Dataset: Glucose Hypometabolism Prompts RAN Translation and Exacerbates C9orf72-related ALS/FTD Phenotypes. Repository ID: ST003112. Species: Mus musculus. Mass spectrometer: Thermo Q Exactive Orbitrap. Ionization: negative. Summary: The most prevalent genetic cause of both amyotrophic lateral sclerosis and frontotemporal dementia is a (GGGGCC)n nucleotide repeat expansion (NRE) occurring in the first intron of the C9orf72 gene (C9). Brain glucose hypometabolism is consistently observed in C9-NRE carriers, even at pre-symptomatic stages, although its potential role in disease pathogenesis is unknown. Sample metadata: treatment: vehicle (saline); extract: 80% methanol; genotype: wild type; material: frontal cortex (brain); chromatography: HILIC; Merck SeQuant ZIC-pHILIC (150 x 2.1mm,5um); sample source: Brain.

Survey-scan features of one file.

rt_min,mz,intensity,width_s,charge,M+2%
9.01,172.025,3.1e4,21,-,-
9.01,141.022,2.5e4,6,-,-
9.03,300.953,1.6e5,15,-,-
9.03,316.034,8.6e4,14,-,-
9.03,272.972,6.6e4,10,-,-
9.03,106.981,6.1e4,11,-,-
9.03,241.093,5.6e4,14,-,-
9.03,149.944,3.2e4,52,-,-
9.03,167.046,2.5e4,78,-,-
9.06,307.070,2.9e5,10,1,-
9.06,315.002,2.5e5,11,1,10
9.06,125.991,2.0e5,14,-,-
9.06,206.994,9.1e4,14,-,-
9.06,202.968,6.2e4,15,-,-
9.06,212.834,3.5e4,28,-,-
9.06,358.923,3.1e4,13,-,-
9.06,301.023,2.6e4,10,-,-
9.06,214.832,2.4e4,33,-,-
9.08,383.114,2.4e5,14,1,-
9.08,299.955,1.5e5,15,1,-
9.08,454.911,8.7e4,17,1,-
9.08,79.957,6.8e4,13,-,-
9.08,283.035,6.1e4,10,-,-
9.08,335.065,4.2e4,13,-,-
9.08,155.071,2.9e4,100,-,-
9.10,108.996,3.5e4,13,-,-
9.10,258.921,2.9e4,39,-,-
9.12,239.039,6.2e4,15,-,-
9.12,114.031,3.6e4,19,-,-
9.12,321.043,3.3e4,13,-,-
9.12,125.000,3.0e4,14,-,-
9.12,125.007,2.5e4,8,-,-
9.14,173.056,3.5e5,14,1,-
9.14,365.075,1.7e5,17,1,-
9.14,125.029,9.8e4,17,-,-
9.14,124.955,8.2e4,10,-,-
9.14,363.093,6.0e4,15,-,-
9.14,116.928,3.5e4,30,-,-
9.14,170.833,3.3e4,17,-,-
9.14,257.139,3.0e4,10,-,-
9.14,195.905,2.9e4,15,-,-
9.14,122.033,2.6e4,67,-,-
9.16,127.076,8.5e4,15,-,-
9.16,125.900,5.5e4,18,-,-
9.16,246.981,3.3e4,25,-,-
9.18,122.025,1.4e5,24,-,-
9.18,276.931,3.8e4,29,-,-
9.18,263.012,3.4e4,27,-,-
9.18,340.923,3.3e4,25,-,-
9.18,352.104,3.0e4,24,-,-
9.18,418.901,2.1e4,17,-,-
9.20,89.002,7.9e4,10,-,-
9.20,336.898,5.4e4,22,-,-
9.20,233.978,4.6e4,18,-,-
9.20,234.976,3.8e4,14,-,-
9.20,254.961,3.6e4,23,-,-
9.20,272.883,3.5e4,15,-,-
9.20,209.934,3.3e4,13,-,-
9.23,208.934,3.3e5,15,-,-
9.23,135.971,2.2e5,93,-,-
9.23,173.957,1.8e5,27,1,-
9.23,210.931,1.3e5,14,-,-
9.23,286.912,9.8e4,11,-,-
9.23,310.902,5.1e4,11,-,-
9.23,224.803,5.0e4,19,-,-
9.23,181.009,3.8e4,23,-,-
9.23,328.964,3.8e4,11,-,-
9.23,233.924,3.4e4,13,-,-
9.23,288.909,3.3e4,11,-,-
9.23,230.103,2.6e4,10,-,-
9.23,130.957,2.4e4,39,-,-
9.23,251.041,2.3e4,16,-,-
9.25,232.924,2.3e5,11,-,-
9.25,154.947,1.1e5,30,-,-
9.25,174.954,1.1e5,15,-,-
9.25,267.072,8.1e4,20,-,-
9.25,442.962,7.2e4,11,-,-
9.25,440.946,5.1e4,8,-,-
9.25,292.946,4.9e4,11,-,-
9.25,118.023,4.3e4,56,-,-
9.25,119.030,3.6e4,17,-,-
9.25,167.035,3.5e4,15,-,-
9.25,128.030,3.3e4,28,-,-
9.25,292.891,2.5e4,10,-,-
9.25,119.069,2.5e4,61,-,-
9.25,284.974,2.4e4,8,-,-
9.25,213.026,2.1e4,19,-,-
9.27,194.905,1.3e5,15,-,-
9.27,364.984,7.0e4,11,-,-
9.27,382.995,4.5e4,10,-,-
9.27,229.996,3.8e4,23,-,-
9.27,362.969,3.3e4,9,-,-
9.27,378.847,2.9e4,9,-,-
9.27,250.986,2.9e4,11,-,-
9.27,226.801,2.7e4,16,-,-
9.27,100.985,2.2e4,9,-,-
9.29,383.046,1.9e5,19,1,-
9.29,161.009,1.7e5,16,-,-
9.29,404.938,1.4e5,5,-,-
9.29,89.027,1.0e5,11,-,-
